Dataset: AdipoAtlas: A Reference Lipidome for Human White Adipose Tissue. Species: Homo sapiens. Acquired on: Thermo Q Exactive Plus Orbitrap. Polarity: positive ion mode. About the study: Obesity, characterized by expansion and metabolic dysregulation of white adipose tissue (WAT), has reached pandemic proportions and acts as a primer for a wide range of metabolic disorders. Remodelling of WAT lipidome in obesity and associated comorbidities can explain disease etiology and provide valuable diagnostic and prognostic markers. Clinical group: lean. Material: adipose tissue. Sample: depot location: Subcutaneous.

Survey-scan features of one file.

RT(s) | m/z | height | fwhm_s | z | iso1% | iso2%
58 | 542.808 | 3.1e6 | 4 | 2 | 55 | -
58 | 185.065 | 2.9e6 | 8 | - | - | -
58 | 503.294 | 2.7e6 | 7 | 2 | 68 | -
58 | 498.782 | 2.5e6 | 4 | 2 | 53 | -
58 | 569.333 | 2.3e6 | 9 | 2 | 59 | -
58 | 405.195 | 2.3e6 | 6 | - | - | -
58 | 485.287 | 2.0e6 | 6 | 3 | 85 | -
58 | 454.755 | 1.8e6 | 4 | 2 | 78 | -
58 | 241.204 | 1.7e6 | 9 | 2 | 26 | -
58 | 465.778 | 1.4e6 | 7 | - | - | -
58 | 551.820 | 1.4e6 | 7 | 2 | 37 | -
58 | 364.225 | 1.4e6 | 8 | - | - | -
58 | 529.313 | 1.3e6 | 4 | - | - | -
58 | 411.234 | 1.3e6 | 10 | - | - | -
58 | 571.687 | 1.3e6 | 8 | 3 | 63 | -
58 | 573.833 | 1.2e6 | 6 | - | - | -
58 | 302.196 | 1.2e6 | 9 | - | - | -
58 | 107.967 | 1.2e6 | 6 | - | - | -
58 | 441.260 | 1.2e6 | 6 | - | - | -
58 | 483.758 | 1.1e6 | 4 | - | - | -
58 | 449.222 | 1.1e6 | 6 | - | - | -
58 | 485.781 | 1.1e6 | 8 | - | - | -
58 | 595.846 | 1.0e6 | 6 | 2 | 58 | -
58 | 532.296 | 1.0e6 | 7 | - | - | -
58 | 549.797 | 1.0e6 | 2 | - | - | -
58 | 571.811 | 9.8e5 | 3 | - | - | -
58 | 710.416 | 9.3e5 | 8 | - | - | -
58 | 618.333 | 9.3e5 | 8 | - | - | -
58 | 488.288 | 9.0e5 | 8 | - | - | -
58 | 380.212 | 9.0e5 | 6 | - | - | -
58 | 487.791 | 8.4e5 | 6 | - | - | -
58 | 463.283 | 8.4e5 | 3 | - | - | -
58 | 740.464 | 8.4e5 | 8 | - | - | -
58 | 679.398 | 8.0e5 | 6 | 2 | 97 | -
58 | 545.286 | 8.0e5 | 4 | - | - | -
58 | 461.745 | 7.8e5 | 3 | - | - | -
58 | 415.743 | 7.0e5 | 5 | - | - | -
58 | 412.853 | 6.7e5 | 2 | - | - | -
58 | 642.380 | 6.3e5 | 3 | - | - | -
58 | 680.369 | 5.5e5 | 7 | - | - | -
58 | 291.070 | 5.4e5 | 5 | - | - | -
58 | 218.920 | 5.2e6 | 5 | - | - | -
58 | 692.406 | 5.0e6 | 8 | 1 | 36 | -
58 | 361.169 | 4.9e6 | 8 | 1 | 14 | 54
58 | 155.054 | 4.6e6 | 10 | - | - | -
58 | 352.897 | 4.5e6 | 4 | - | - | -
58 | 608.847 | 4.0e6 | 4 | 2 | 53 | -
58 | 420.885 | 3.9e6 | 4 | - | - | -
58 | 566.889 | 3.9e6 | 4 | - | - | -
58 | 465.286 | 3.8e6 | 8 | 2 | 43 | -
58 | 586.834 | 3.7e6 | 4 | 2 | 69 | -
58 | 401.262 | 3.7e6 | 8 | - | - | -
58 | 564.821 | 3.4e6 | 5 | 2 | 58 | -
58 | 652.411 | 3.3e6 | 9 | 1 | 30 | -
58 | 136.048 | 3.3e6 | 8 | - | - | -
58 | 716.435 | 3.2e6 | 7 | 2 | 78 | -
58 | 736.432 | 3.1e6 | 7 | - | - | -
58 | 520.795 | 3.1e6 | 5 | 2 | 45 | -
58 | 488.872 | 2.8e6 | 4 | - | - | -
58 | 652.873 | 2.8e6 | 5 | 2 | 70 | -
58 | 481.280 | 2.8e6 | 7 | 2 | 38 | -
58 | 368.720 | 2.8e6 | 9 | 2 | 44 | -
58 | 525.307 | 2.8e6 | 7 | - | - | -
58 | 490.286 | 2.6e6 | 9 | - | - | -
58 | 487.299 | 2.6e6 | 7 | 2 | 46 | -
58 | 459.267 | 2.5e6 | 9 | 2 | 51 | -
58 | 547.320 | 2.5e6 | 8 | 2 | 52 | -
58 | 477.231 | 2.4e6 | 6 | - | - | -
58 | 565.283 | 2.4e6 | 6 | - | - | -
58 | 674.886 | 2.3e6 | 3 | 2 | 80 | -
58 | 591.346 | 2.3e6 | 8 | 2 | 61 | -
58 | 634.876 | 2.2e6 | 4 | 2 | 76 | -
58 | 401.724 | 2.1e6 | 5 | 2 | 41 | -
58 | 476.769 | 2.1e6 | 4 | 2 | 38 | -
58 | 499.962 | 2.1e6 | 4 | 3 | 76 | -
58 | 470.611 | 2.0e6 | 5 | 3 | 74 | -
58 | 613.359 | 2.0e6 | 6 | 2 | 58 | -
58 | 433.204 | 2.0e6 | 6 | - | - | -
58 | 738.448 | 2.0e6 | 5 | 2 | 58 | -
58 | 609.309 | 1.9e6 | 5 | - | - | -
58 | 578.338 | 1.7e6 | 10 | - | - | -
58 | 556.860 | 1.7e6 | 4 | - | - | -
58 | 657.385 | 1.7e6 | 4 | 2 | 60 | -
58 | 622.364 | 1.7e6 | 7 | - | - | -
58 | 284.910 | 1.6e6 | 4 | - | - | -
58 | 367.207 | 1.6e6 | 9 | - | - | -
58 | 422.882 | 1.6e6 | 4 | - | - | -
58 | 423.737 | 1.6e6 | 4 | 2 | 40 | -
58 | 696.900 | 1.6e6 | 3 | - | - | -
58 | 399.738 | 1.5e6 | 7 | - | - | -
58 | 780.458 | 1.5e6 | 7 | - | - | -
58 | 443.765 | 1.5e6 | 5 | - | - | -
58 | 229.091 | 1.5e6 | 7 | - | - | -
58 | 432.742 | 1.4e6 | 5 | - | - | -
58 | 624.847 | 1.4e6 | 4 | - | - | -
58 | 243.942 | 1.4e6 | 5 | - | - | -
58 | 354.894 | 1.3e6 | 5 | - | - | -
58 | 421.751 | 1.3e6 | 7 | - | - | -
58 | 445.288 | 1.3e6 | 8 | - | - | -
58 | 529.807 | 1.2e6 | 7 | 2 | 46 | -
58 | 528.330 | 1.2e6 | 7 | - | - | -
58 | 653.335 | 1.2e6 | 5 | - | - | -
58 | 347.209 | 1.1e6 | 7 | - | - | -
58 | 598.354 | 1.1e6 | 5 | - | - | -
58 | 697.361 | 1.0e6 | 5 | - | - | -
58 | 412.746 | 9.9e5 | 7 | - | - | -
58 | 393.228 | 9.8e5 | 8 | - | - | -
58 | 539.267 | 9.8e5 | 3 | - | - | -
58 | 410.856 | 9.7e5 | 4 | - | - | -
58 | 593.824 | 9.7e5 | 3 | - | - | -
58 | 359.713 | 9.7e5 | 5 | - | - | -
58 | 692.834 | 9.5e5 | 3 | - | - | -
58 | 589.312 | 9.0e5 | 3 | - | - | -
58 | 495.241 | 8.9e5 | 7 | - | - | -
58 | 531.817 | 8.3e5 | 7 | - | - | -
58 | 770.850 | 7.7e5 | 4 | - | - | -
58 | 613.341 | 7.7e5 | 7 | - | - | -
58 | 576.341 | 7.1e5 | 8 | - | - | -
58 | 636.344 | 6.7e5 | 4 | - | - | -
58 | 450.262 | 6.4e5 | 5 | - | - | -
58 | 548.291 | 6.3e5 | 6 | - | - | -
58 | 492.968 | 6.2e5 | 6 | - | - | -
58 | 484.638 | 6.0e5 | 7 | - | - | -
58 | 478.844 | 6.0e5 | 5 | - | - | -
58 | 586.697 | 5.2e5 | 4 | - | - | -
59 | 317.143 | 5.6e6 | 8 | 1 | 11 | 101
59 | 159.028 | 3.1e6 | 13 | - | - | -
59 | 246.206 | 2.9e6 | 8 | - | - | -
59 | 423.275 | 2.6e6 | 7 | 2 | 42 | -
59 | 393.209 | 2.5e6 | 5 | - | - | -
59 | 521.257 | 2.3e6 | 6 | - | - | -
59 | 345.152 | 2.0e6 | 7 | - | - | -
59 | 357.698 | 1.9e6 | 6 | - | - | -
59 | 481.262 | 1.9e6 | 6 | - | - | -
59 | 154.097 | 1.7e6 | 9 | - | - | -
59 | 702.863 | 1.5e6 | 4 | - | - | -
59 | 574.307 | 1.3e6 | 8 | - | - | -
59 | 510.302 | 1.3e6 | 5 | - | - | -
59 | 554.328 | 1.2e6 | 7 | - | - | -
59 | 367.196 | 1.1e6 | 10 | - | - | -
59 | 477.959 | 9.9e5 | 6 | - | - | -
59 | 442.228 | 9.8e5 | 10 | - | - | -
59 | 505.772 | 9.7e5 | 5 | - | - | -
59 | 666.390 | 9.7e5 | 10 | - | - | -
59 | 381.726 | 9.6e5 | 6 | - | - | -
59 | 543.988 | 9.2e5 | 5 | - | - | -
59 | 439.732 | 8.6e5 | 5 | - | - | -
59 | 410.729 | 8.1e5 | 4 | - | - | -
59 | 760.461 | 8.0e5 | 5 | 2 | 82 | -
59 | 391.235 | 8.0e5 | 7 | - | - | -
59 | 527.785 | 7.7e5 | 6 | - | - | -
59 | 349.224 | 7.5e5 | 9 | - | - | -
59 | 360.238 | 6.9e5 | 8 | - | - | -
59 | 342.869 | 6.4e5 | 3 | - | - | -
59 | 507.644 | 6.2e5 | 4 | - | - | -
59 | 148.097 | 6.1e5 | 10 | - | - | -
59 | 620.367 | 6.0e5 | 4 | - | - | -
59 | 719.414 | 6.0e5 | 2 | - | - | -
59 | 134.118 | 5.6e5 | 4 | - | - | -
59 | 247.115 | 5.6e5 | 6 | - | - | -
59 | 335.222 | 4.8e6 | 9 | 2 | 44 | -
59 | 349.183 | 4.2e6 | 6 | 1 | 18 | -
59 | 297.154 | 3.0e6 | 10 | - | - | -
59 | 408.251 | 2.8e6 | 9 | 2 | 48 | -
59 | 324.694 | 2.7e6 | 6 | - | - | -
59 | 326.709 | 2.6e6 | 8 | 2 | 30 | -
59 | 386.238 | 2.0e6 | 10 | - | - | -
59 | 389.178 | 1.9e6 | 7 | - | - | -
59 | 437.236 | 1.7e6 | 6 | - | - | -
59 | 557.012 | 1.6e6 | 9 | 3 | 92 | -
59 | 407.189 | 1.5e6 | 7 | - | - | -
59 | 509.312 | 1.5e6 | 7 | - | - | -
59 | 569.315 | 1.5e6 | 6 | - | - | -
59 | 221.170 | 1.4e6 | 8 | - | - | -
59 | 455.936 | 1.4e6 | 6 | - | - | -
59 | 445.750 | 1.3e6 | 6 | - | - | -
59 | 323.170 | 1.2e6 | 9 | - | - | -
59 | 337.700 | 1.2e6 | 4 | - | - | -
59 | 530.281 | 1.2e6 | 9 | - | - | -
59 | 451.215 | 1.2e6 | 7 | - | - | -
59 | 466.275 | 1.1e6 | 8 | - | - | -
59 | 140.105 | 1.1e6 | 5 | - | - | -
59 | 184.108 | 1.0e6 | 9 | - | - | -
59 | 106.087 | 1.0e6 | 11 | - | - | -
59 | 300.700 | 9.5e5 | 10 | - | - | -
59 | 304.696 | 9.4e5 | 8 | - | - | -
59 | 185.165 | 8.4e5 | 7 | - | - | -
59 | 417.719 | 8.2e5 | 4 | - | - | -
59 | 297.092 | 8.1e5 | 8 | - | - | -
59 | 490.869 | 8.0e5 | 3 | - | - | -
59 | 425.267 | 7.8e5 | 5 | - | - | -
59 | 203.089 | 7.4e5 | 9 | - | - | -
59 | 419.741 | 7.1e5 | 6 | - | - | -
59 | 362.210 | 5.6e5 | 9 | - | - | -
60 | 428.249 | 5.6e6 | 9 | 1 | 17 | -
60 | 402.233 | 5.3e6 | 9 | 1 | 23 | -
60 | 379.249 | 5.0e6 | 9 | 2 | 44 | -
60 | 384.223 | 3.6e6 | 10 | 1 | 18 | -
60 | 137.046 | 3.3e6 | 14 | - | - | -
60 | 346.707 | 3.1e6 | 8 | - | - | -
60 | 204.123 | 2.6e6 | 9 | - | - | -
60 | 379.711 | 2.0e6 | 5 | - | - | -
60 | 534.312 | 1.9e6 | 10 | - | - | -
60 | 301.126 | 1.8e6 | 8 | - | - | -
60 | 525.288 | 1.6e6 | 5 | - | - | -
60 | 415.241 | 1.6e6 | 9 | - | - | -
60 | 439.943 | 1.6e6 | 7 | - | - | -
60 | 132.077 | 1.5e6 | 10 | - | - | -
60 | 335.684 | 1.3e6 | 6 | - | - | -
60 | 487.389 | 1.2e6 | 9 | - | - | -
60 | 253.066 | 1.1e6 | 8 | - | - | -
60 | 377.726 | 9.8e5 | 9 | - | - | -
60 | 341.181 | 9.8e5 | 10 | - | - | -
60 | 383.214 | 9.2e5 | 10 | - | - | -
60 | 313.209 | 9.0e5 | 12 | - | - | -
60 | 187.058 | 9.0e5 | 10 | - | - | -
60 | 342.212 | 8.5e5 | 12 | - | - | -
60 | 406.236 | 7.4e5 | 9 | - | - | -
60 | 444.244 | 7.0e5 | 11 | - | - | -
60 | 242.925 | 6.9e5 | 5 | - | - | -
60 | 245.111 | 6.9e5 | 5 | - | - | -
60 | 444.262 | 6.8e5 | 7 | - | - | -
60 | 228.121 | 5.6e5 | 10 | - | - | -
60 | 471.266 | 5.1e5 | 7 | - | - | -
60 | 253.128 | 5.8e6 | 10 | - | - | -
60 | 270.155 | 4.7e6 | 11 | - | - | -
60 | 446.259 | 3.8e6 | 9 | 1 | 26 | -
60 | 209.102 | 3.5e6 | 12 | - | - | -
60 | 327.201 | 3.5e6 | 9 | - | - | -
60 | 333.207 | 2.9e6 | 10 | 2 | 33 | -
60 | 162.112 | 2.5e6 | 8 | - | - | -
60 | 565.362 | 2.5e6 | 9 | - | - | -
60 | 272.186 | 2.3e6 | 9 | - | - | -
60 | 340.197 | 2.0e6 | 9 | - | - | -
60 | 348.722 | 2.0e6 | 6 | - | - | -
60 | 390.733 | 1.8e6 | 7 | - | - | -
60 | 401.764 | 1.8e6 | 8 | - | - | -
60 | 486.254 | 1.4e6 | 8 | - | - | -
60 | 371.227 | 1.2e6 | 8 | - | - | -
60 | 164.128 | 1.2e6 | 8 | - | - | -
60 | 467.301 | 1.1e6 | 7 | - | - | -
60 | 370.735 | 1.1e6 | 8 | - | - | -
60 | 171.063 | 8.5e5 | 7 | - | - | -
60 | 194.118 | 7.9e5 | 9 | - | - | -
60 | 159.124 | 7.6e5 | 8 | - | - | -
60 | 289.126 | 6.8e5 | 5 | - | - | -
60 | 531.325 | 6.8e5 | 9 | - | - | -
60 | 279.155 | 6.7e5 | 10 | - | - | -
60 | 139.050 | 6.4e5 | 8 | - | - | -
60 | 161.018 | 6.2e5 | 6 | - | - | -
60 | 185.128 | 6.2e5 | 8 | - | - | -
60 | 417.252 | 5.3e5 | 8 | - | - | -
60 | 144.102 | 5.2e5 | 13 | - | - | -
61 | 133.086 | 3.2e6 | 11 | - | - | -
61 | 149.128 | 3.0e6 | 8 | - | - | -
61 | 104.107 | 2.3e6 | 9 | - | - | -
61 | 201.073 | 2.2e6 | 7 | - | - | -
61 | 150.104 | 1.7e6 | 8 | - | - | -
61 | 696.437 | 1.5e6 | 8 | 1 | 46 | -
61 | 323.181 | 1.5e6 | 11 | - | - | -
61 | 599.390 | 1.2e6 | 9 | - | - | -
61 | 737.436 | 1.2e6 | 7 | - | - | -
61 | 177.112 | 1.2e6 | 10 | - | - | -
61 | 116.144 | 1.1e6 | 9 | - | - | -
61 | 235.238 | 1.0e6 | 6 | - | - | -
61 | 257.099 | 9.3e5 | 11 | - | - | -
61 | 548.328 | 8.9e5 | 10 | - | - | -
61 | 824.484 | 8.6e5 | 8 | - | - | -
61 | 270.978 | 8.2e5 | 5 | - | - | -
61 | 509.814 | 8.1e5 | 8 | - | - | -
61 | 427.240 | 8.0e5 | 11 | - | - | -
61 | 411.223 | 7.4e5 | 6 | - | - | -
61 | 155.154 | 7.3e5 | 7 | - | - | -
61 | 592.317 | 6.8e5 | 7 | - | - | -
61 | 138.091 | 6.2e5 | 6 | - | - | -
61 | 460.254 | 6.1e5 | 6 | - | - | -
61 | 372.223 | 4.1e6 | 8 | 1 | 21 | -
61 | 529.400 | 4.0e6 | 8 | 1 | 45 | -
61 | 243.183 | 3.8e6 | 10 | - | - | -
61 | 245.100 | 2.0e6 | 7 | - | - | -
61 | 315.184 | 1.4e6 | 10 | - | - | -
61 | 170.190 | 1.3e6 | 7 | - | - | -
61 | 135.003 | 1.3e6 | 7 | - | - | -
61 | 130.086 | 1.0e6 | 12 | - | - | -
61 | 340.259 | 8.7e5 | 12 | - | - | -
61 | 532.315 | 7.8e5 | 10 | - | - | -
61 | 280.092 | 7.5e5 | 5 | - | - | -
61 | 500.270 | 7.0e5 | 7 | - | - | -
61 | 267.144 | 6.7e5 | 7 | - | - | -
61 | 488.270 | 6.6e5 | 5 | - | - | -
61 | 278.186 | 6.4e5 | 9 | - | - | -
61 | 338.193 | 5.5e5 | 5 | - | - | -
62 | 416.249 | 2.8e6 | 9 | - | - | -
62 | 212.149 | 2.4e6 | 10 | - | - | -
62 | 348.210 | 2.2e6 | 10 | - | - | -
62 | 460.275 | 1.7e6 | 8 | - | - | -
62 | 485.358 | 1.4e6 | 7 | - | - | -
62 | 504.302 | 1.2e6 | 8 | - | - | -
62 | 129.102 | 1.0e6 | 13 | - | - | -
62 | 268.106 | 8.7e5 | 7 | - | - | -
62 | 342.176 | 7.7e5 | 6 | - | - | -
62 | 258.110 | 7.2e5 | 9 | - | - | -
62 | 219.060 | 5.4e5 | 4 | - | - | -
62 | 244.198 | 2.9e6 | 9 | - | - | -
62 | 254.131 | 7.3e5 | 8 | - | - | -
62 | 224.121 | 6.3e5 | 8 | - | - | -
62 | 163.096 | 5.9e5 | 9 | - | - | -
62 | 253.164 | 5.6e5 | 7 | - | - | -
63 | 179.965 | 3.8e6 | 9 | - | - | -
63 | 181.963 | 1.8e6 | 9 | - | - | -
63 | 214.948 | 1.3e6 | 8 | - | - | -
63 | 328.196 | 1.2e6 | 10 | - | - | -
63 | 243.685 | 1.1e6 | 10 | - | - | -
63 | 102.128 | 6.0e5 | 6 | - | - | -
63 | 130.159 | 5.5e5 | 8 | - | - | -
64 | 179.091 | 3.9e6 | 10 | 1 | 9 | -
64 | 168.123 | 3.5e6 | 11 | - | - | -
64 | 183.102 | 1.5e6 | 5 | - | - | -
64 | 279.144 | 7.1e5 | 8 | - | - | -
65 | 240.144 | 2.5e6 | 9 | - | - | -
65 | 117.055 | 2.1e6 | 10 | - | - | -
65 | 196.118 | 1.6e6 | 10 | - | - | -
65 | 284.170 | 1.4e6 | 9 | - | - | -
65 | 254.090 | 1.0e6 | 7 | - | - | -
65 | 298.150 | 7.7e5 | 9 | - | - | -
65 | 359.191 | 7.3e5 | 12 | - | - | -
65 | 107.071 | 5.5e5 | 10 | - | - | -
65 | 223.118 | 5.8e6 | 9 | - | - | -
65 | 296.170 | 3.2e6 | 9 | 1 | 16 | -
65 | 225.110 | 2.5e6 | 12 | - | - | -
65 | 246.124 | 2.0e6 | 11 | 1 | 19 | -
65 | 380.169 | 2.0e6 | 12 | - | - | -
65 | 209.138 | 1.6e6 | 9 | - | - | -
65 | 357.214 | 1.3e6 | 5 | 2 | 42 | -
65 | 157.084 | 1.1e6 | 11 | - | - | -
65 | 128.046 | 8.9e5 | 7 | - | - | -
65 | 240.111 | 8.1e5 | 7 | - | - | -
65 | 122.097 | 6.6e5 | 9 | - | - | -
65 | 197.078 | 6.5e5 | 9 | - | - | -
65 | 254.160 | 6.2e5 | 9 | - | - | -
65 | 178.107 | 5.3e5 | 9 | - | - | -
66 | 195.088 | 4.5e6 | 11 | 1 | 9 | -
66 | 430.244 | 2.9e6 | 6 | 1 | 24 | -
66 | 223.094 | 1.1e6 | 11 | - | - | -
66 | 232.108 | 8.7e5 | 10 | - | - | -
66 | 253.105 | 7.3e5 | 8 | - | - | -
66 | 181.083 | 6.7e5 | 8 | - | - | -
66 | 237.133 | 6.1e5 | 9 | - | - | -
66 | 252.144 | 5.4e5 | 7 | - | - | -
66 | 358.187 | 3.6e6 | 12 | - | - | -
66 | 215.125 | 2.1e6 | 10 | - | - | -
66 | 227.175 | 9.2e5 | 12 | - | - | -
66 | 268.139 | 6.1e5 | 7 | - | - | -
66 | 193.107 | 5.9e5 | 7 | - | - | -
66 | 224.128 | 5.8e5 | 13 | - | - | -
66 | 237.110 | 5.7e5 | 10 | - | - | -
67 | 275.212 | 5.0e6 | 12 | 1 | 21 | -
67 | 134.079 | 2.3e6 | 10 | - | - | -
67 | 217.121 | 2.1e6 | 7 | 1 | 17 | -
67 | 116.071 | 1.1e6 | 12 | - | - | -
67 | 282.155 | 7.5e5 | 8 | - | - | -
67 | 268.175 | 7.0e5 | 9 | - | - | -
67 | 133.134 | 2.4e6 | 10 | - | - | -
67 | 216.067 | 1.4e6 | 6 | - | - | -
67 | 211.094 | 1.1e6 | 11 | - | - | -
67 | 229.142 | 7.6e5 | 7 | - | - | -
67 | 295.151 | 7.4e5 | 10 | - | - | -
67 | 253.141 | 6.0e5 | 8 | - | - | -
67 | 251.149 | 5.7e5 | 7 | - | - | -
68 | 204.113 | 1.7e6 | 8 | - | - | -
68 | 267.120 | 7.8e5 | 11 | - | - | -
68 | 356.228 | 7.6e5 | 8 | - | - | -
68 | 186.112 | 5.2e5 | 10 | - | - | -
68 | 312.202 | 3.7e6 | 8 | 1 | 14 | -
68 | 193.144 | 2.3e6 | 9 | - | - | -
68 | 267.996 | 2.1e6 | 9 | - | - | -
68 | 260.164 | 2.1e6 | 10 | 1 | 17 | -
68 | 132.048 | 1.9e6 | 8 | - | - | -
68 | 112.087 | 1.8e6 | 9 | - | - | -
68 | 169.086 | 1.4e6 | 12 | - | - | -
68 | 283.151 | 1.2e6 | 12 | - | - | -
68 | 194.085 | 1.2e6 | 9 | - | - | -
68 | 302.979 | 1.1e6 | 5 | - | - | -
68 | 251.125 | 9.4e5 | 12 | - | - | -
68 | 173.049 | 8.5e5 | 8 | - | - | -
68 | 157.086 | 8.4e5 | 12 | - | - | -
68 | 255.120 | 7.7e5 | 8 | - | - | -
68 | 123.117 | 7.5e5 | 16 | - | - | -
68 | 217.107 | 6.8e5 | 9 | - | - | -
68 | 239.125 | 5.9e5 | 8 | - | - | -
68 | 202.144 | 5.8e5 | 11 | - | - | -
68 | 273.167 | 5.6e5 | 6 | - | - | -
68 | 281.136 | 5.5e5 | 10 | - | - | -
68 | 209.117 | 5.2e5 | 12 | - | - | -
68 | 214.084 | 5.1e5 | 11 | - | - | -
69 | 267.156 | 1.7e6 | 8 | - | - | -
69 | 246.170 | 8.1e5 | 11 | - | - | -
69 | 269.136 | 8.0e5 | 12 | - | - | -
69 | 295.175 | 8.0e5 | 9 | - | - | -
69 | 201.112 | 7.7e5 | 11 | - | - | -
